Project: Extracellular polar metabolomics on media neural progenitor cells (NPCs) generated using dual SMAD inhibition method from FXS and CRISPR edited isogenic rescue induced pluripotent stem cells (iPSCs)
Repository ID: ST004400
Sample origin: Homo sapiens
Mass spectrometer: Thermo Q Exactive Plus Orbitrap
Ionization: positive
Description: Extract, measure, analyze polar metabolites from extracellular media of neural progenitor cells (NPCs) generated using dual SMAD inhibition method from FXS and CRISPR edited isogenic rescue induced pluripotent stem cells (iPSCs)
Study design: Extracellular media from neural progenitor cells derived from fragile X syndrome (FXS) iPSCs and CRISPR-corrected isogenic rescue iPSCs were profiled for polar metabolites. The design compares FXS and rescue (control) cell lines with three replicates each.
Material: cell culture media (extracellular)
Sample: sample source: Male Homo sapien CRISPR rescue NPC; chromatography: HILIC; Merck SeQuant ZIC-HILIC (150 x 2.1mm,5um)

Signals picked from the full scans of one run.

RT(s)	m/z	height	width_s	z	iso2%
902	221.074	3.6e4	25	-	-
903	240.142	3.6e4	10	-	-
905	158.117	4.9e4	49	-	-
905	217.950	4.4e4	29	-	-
905	178.086	4.2e4	22	-	-
906	102.013	3.9e4	36	-	-
906	352.971	3.9e4	35	-	-
908	126.103	3.1e5	14	-	-
908	163.086	5.1e4	148	-	-
909	168.102	4.5e4	36	-	-
909	179.081	4.0e4	19	-	-
909	248.196	3.6e4	30	-	-
911	122.086	4.3e4	14	-	-
911	210.133	3.5e4	17	-	-
911	142.142	3.3e4	7	-	-
911	360.149	3.0e4	13	-	-
911	183.149	2.9e4	17	-	-
912	157.028	4.2e4	45	-	-
912	399.013	3.1e4	25	-	-
912	338.908	3.0e4	9	-	-
914	118.082	7.2e4	26	-	-
914	193.097	4.5e4	38	-	-
915	709.932	6.4e4	7	-	-
915	194.129	4.3e4	58	-	-
915	90.080	3.9e4	61	-	-
915	192.098	3.3e4	10	-	-
916	210.112	4.0e4	12	-	-
918	103.123	4.0e4	13	-	-
918	130.134	3.7e4	23	-	-
918	130.123	3.7e4	23	-	-
918	174.112	3.4e4	29	-	-
918	184.097	2.6e4	14	-	-
919	126.102	2.9e5	7	-	-
919	197.092	4.2e4	16	-	-
921	71.061	3.5e4	9	-	-
922	142.050	4.5e4	43	-	-
922	383.217	4.0e4	9	-	-
922	188.129	3.8e4	10	-	-
924	112.039	4.6e4	48	-	-
924	120.024	3.7e4	7	-	-
